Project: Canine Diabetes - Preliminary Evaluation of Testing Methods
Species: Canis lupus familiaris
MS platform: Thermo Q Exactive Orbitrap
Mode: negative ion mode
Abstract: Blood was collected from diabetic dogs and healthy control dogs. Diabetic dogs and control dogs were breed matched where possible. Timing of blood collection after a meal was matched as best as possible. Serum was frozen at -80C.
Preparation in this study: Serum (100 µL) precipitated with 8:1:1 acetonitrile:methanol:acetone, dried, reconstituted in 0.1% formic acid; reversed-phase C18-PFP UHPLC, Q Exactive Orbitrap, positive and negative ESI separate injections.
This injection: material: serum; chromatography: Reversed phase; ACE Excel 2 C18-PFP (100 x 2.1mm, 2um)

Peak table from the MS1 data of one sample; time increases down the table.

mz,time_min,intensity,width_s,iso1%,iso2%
205.0539,9.72,7.9e4,4,11,-
273.0437,9.73,1.1e5,4,15,13
88.9877,9.74,6.0e5,1,-,-
106.0409,9.74,5.6e5,3,6,-
313.0363,9.74,9.0e4,4,-,-
98.0245,9.74,9.0e4,68,-,-
122.0362,9.74,8.6e4,4,-,-
107.0361,9.74,8.2e4,4,-,-
512.2684,9.75,7.7e4,3,34,-
171.1027,9.75,1.0e5,15,-,-
273.1707,9.76,1.4e5,4,19,-
93.0074,9.77,9.2e4,4,-,-
258.9156,9.77,7.7e4,104,-,-
498.2895,9.78,1.3e5,3,31,8
246.9739,9.80,1.6e5,5,-,-
303.1449,9.83,8.7e4,2,15,-
343.0855,9.84,9.8e4,5,17,-
274.1118,9.84,8.5e4,3,14,-
119.9470,9.85,1.2e5,77,-,-
146.9661,9.85,8.3e4,76,-,-
223.0951,9.85,1.6e5,2,9,-
407.2075,9.88,5.0e5,2,27,4
397.1785,9.88,2.2e5,2,23,31
214.1448,9.88,1.8e5,2,13,-
475.1944,9.88,8.5e4,2,27,-
88.9877,9.89,4.6e5,5,-,-
211.0975,9.90,8.3e4,2,11,-
229.0618,9.91,1.5e5,2,14,-
151.0400,9.91,9.2e4,2,-,-
213.0228,9.92,3.7e5,5,10,4
321.0437,9.93,1.7e5,4,19,-
343.2124,9.93,1.5e5,3,22,-
213.1132,9.93,1.4e5,2,12,-
512.2685,9.93,1.2e5,3,31,-
146.9234,9.95,9.1e4,46,-,-
336.6568,9.96,8.1e4,7,42,-
209.0368,9.96,3.2e5,2,10,-
226.0271,9.96,2.0e5,2,9,-
199.0081,9.96,1.2e5,2,-,-
277.0242,9.96,1.5e5,2,-,-
305.0880,9.96,1.5e5,2,21,-
241.1080,9.96,1.2e5,3,12,-
192.9284,9.96,8.2e4,38,-,-
178.0509,9.97,2.1e5,2,-,-
136.0516,9.97,1.6e5,3,7,-
140.0430,9.97,4.5e5,2,-,-
347.1246,9.97,3.6e5,3,18,-
582.2714,9.98,6.0e5,2,32,9
644.2427,9.98,1.3e5,2,30,12
572.2425,9.98,9.0e4,2,-,-
239.0911,9.98,8.3e4,2,-,-
223.0069,9.98,6.2e5,5,11,5
120.0568,9.98,1.0e5,4,-,-
214.1446,9.99,3.8e5,2,13,-
164.8361,9.99,3.5e5,3,-,-
405.9915,10.00,5.1e5,2,20,69
817.3924,10.00,4.8e5,2,44,20
255.1601,10.00,2.8e5,2,19,-
232.1008,10.00,2.4e5,2,-,-
651.1407,10.00,1.0e5,2,45,45
400.0776,10.00,9.2e4,1,-,-
326.1246,10.00,4.0e5,2,-,-
107.0495,10.00,3.8e5,2,5,-
122.0360,10.00,2.5e5,2,-,-
365.0962,10.00,1.9e5,3,-,-
886.3354,10.00,1.9e5,2,53,15
280.6097,10.00,1.0e5,2,-,-
378.0953,10.01,2.6e5,2,20,-
107.0361,10.01,2.4e5,2,-,-
880.3181,10.01,2.1e5,2,47,10
205.7331,10.01,1.2e5,1,-,-
108.0202,10.01,1.1e5,2,-,-
93.0074,10.01,1.1e5,98,-,-
503.2411,10.01,1.0e5,2,28,-
361.1513,10.01,1.0e5,2,-,-
158.8466,10.01,8.8e4,3,-,-
339.0810,10.01,8.7e4,3,-,-
222.1133,10.01,5.6e5,2,13,-
645.1971,10.01,2.9e5,2,27,-
376.1067,10.01,1.2e5,3,-,-
206.3524,10.01,1.2e5,2,-,-
152.0466,10.01,1.2e5,2,-,-
280.6046,10.01,9.7e4,2,-,-
123.0201,10.01,9.3e4,1,-,-
367.2128,10.01,9.1e4,2,-,-
426.0491,10.01,1.6e5,3,-,-
206.3551,10.01,1.3e5,1,-,-
651.2148,10.01,9.6e4,3,-,-
327.1270,10.01,8.8e4,2,-,-
364.1637,10.01,8.5e4,1,-,-
338.0776,10.02,5.3e5,3,-,-
228.1601,10.02,3.6e5,2,14,-
410.0765,10.02,6.6e5,3,22,-
340.0747,10.02,1.8e5,3,-,-
478.0642,10.02,1.5e5,3,-,-
416.0937,10.02,3.7e5,3,22,-
193.0902,10.03,9.1e4,5,-,-
173.1182,10.03,4.5e5,3,11,-
319.1295,10.03,4.3e5,4,20,5
152.0717,10.03,1.2e5,2,11,-
239.0917,10.03,7.8e4,2,-,-
180.9730,10.04,3.8e5,83,-,-
229.1443,10.04,9.1e4,2,-,-
211.0974,10.05,9.8e4,3,-,-
498.2897,10.05,7.7e4,3,30,-
347.2437,10.06,2.5e5,2,21,-
235.0434,10.06,3.2e5,12,-,-
232.9145,10.06,8.7e4,50,-,-
253.0174,10.06,9.3e4,6,-,-
405.1916,10.07,1.9e5,2,26,-
395.1629,10.07,1.5e5,2,25,34
178.0509,10.07,1.0e5,2,-,-
164.9569,10.07,9.4e4,83,-,-
357.1012,10.08,2.0e5,5,24,5
304.9139,10.08,1.2e5,51,7,-
415.1974,10.08,1.1e5,2,21,-
257.1394,10.11,1.0e5,3,13,-
213.0227,10.12,6.9e5,5,-,-
164.9272,10.12,4.9e5,83,-,-
244.9948,10.12,9.2e4,5,-,-
170.9442,10.12,7.8e4,51,-,-
485.1776,10.13,1.1e5,2,25,-
125.0356,10.13,8.9e4,59,-,-
113.0355,10.13,8.1e4,52,-,-
309.1013,10.14,1.5e5,5,15,-
391.1892,10.14,1.4e5,4,21,-
276.1273,10.16,2.0e5,4,-,-
88.9877,10.17,6.3e5,16,-,-
107.0249,10.17,9.4e4,33,-,-
88.0036,10.17,1.2e5,29,-,-
369.2397,10.18,9.7e4,2,19,-
386.1642,10.21,5.9e5,2,24,6
175.9594,10.22,1.6e5,84,-,-
498.2895,10.23,2.0e5,4,36,10
347.2437,10.23,2.2e5,2,18,-
159.1026,10.24,4.6e5,4,9,-
414.1687,10.25,9.5e4,2,22,32
242.9433,10.26,5.4e5,83,-,-
310.9309,10.26,1.2e5,51,-,-
158.9785,10.27,1.7e5,84,-,-
166.9243,10.27,1.6e5,83,-,-
138.0197,10.27,2.7e5,4,6,-
89.0240,10.28,2.8e5,228,-,-
259.0279,10.28,8.3e4,5,15,-
213.1132,10.29,2.8e5,4,13,-
319.1298,10.29,1.2e5,2,17,-
178.9489,10.32,1.0e5,84,-,-
437.2155,10.34,4.1e5,2,26,4
405.2048,10.34,2.0e5,2,23,45
225.1131,10.34,1.5e5,3,19,-
169.0865,10.34,1.2e5,2,10,-
325.2020,10.34,8.8e4,2,22,-
449.2756,10.38,1.3e5,2,25,-
257.1758,10.39,8.7e4,2,16,-
225.1131,10.41,7.8e4,2,16,-
211.0975,10.42,1.1e5,3,11,-
134.0361,10.43,1.1e5,59,-,-
215.1287,10.44,6.3e5,2,12,-
248.1290,10.44,1.3e5,2,14,-
498.2895,10.44,1.2e5,5,31,-
449.2757,10.47,6.4e5,2,26,6
439.2467,10.47,2.0e5,2,26,31
273.0492,10.48,1.1e5,2,14,-
253.1080,10.49,3.9e5,2,15,-
151.0400,10.49,3.5e5,3,6,-
261.0589,10.49,1.0e5,6,16,-
329.2332,10.51,2.7e5,3,21,-
301.0719,10.51,9.7e4,2,19,-
353.2331,10.52,2.2e5,2,22,-
287.1398,10.53,9.6e4,2,18,-
254.9790,10.54,5.6e5,5,13,9
248.9603,10.54,1.8e5,83,-,-
88.0036,10.54,1.0e5,9,-,-
181.0870,10.55,4.5e5,3,11,-
310.1636,10.55,1.7e5,2,14,-
173.1182,10.55,1.2e5,3,12,-
168.0302,10.55,6.5e5,7,8,-
391.1892,10.58,1.2e5,5,-,-
257.1758,10.58,1.0e5,2,18,-
449.2756,10.59,6.0e5,2,27,4
439.2467,10.59,1.8e5,2,29,30
236.1291,10.59,1.3e5,2,-,-
88.9877,10.60,3.5e5,15,-,-
98.0245,10.62,9.5e4,79,-,-
169.0870,10.63,1.3e5,3,11,-
109.0406,10.64,3.0e5,63,-,-
566.2767,10.65,8.9e4,4,32,-
236.1291,10.65,1.4e5,2,13,-
197.0216,10.67,9.1e4,34,-,-
136.0516,10.68,1.6e5,62,-,-
88.0036,10.68,9.9e4,46,-,-
254.0934,10.68,2.4e5,2,18,-
129.9758,10.69,1.7e5,50,-,-
293.1393,10.70,5.2e5,2,24,-
115.0400,10.70,1.7e5,2,7,-
227.1289,10.73,1.5e5,2,17,-
225.1495,10.75,1.2e5,3,15,-
437.2156,10.76,1.3e5,2,22,-
92.0250,10.77,2.5e5,98,-,-
566.2767,10.80,1.4e5,3,33,11
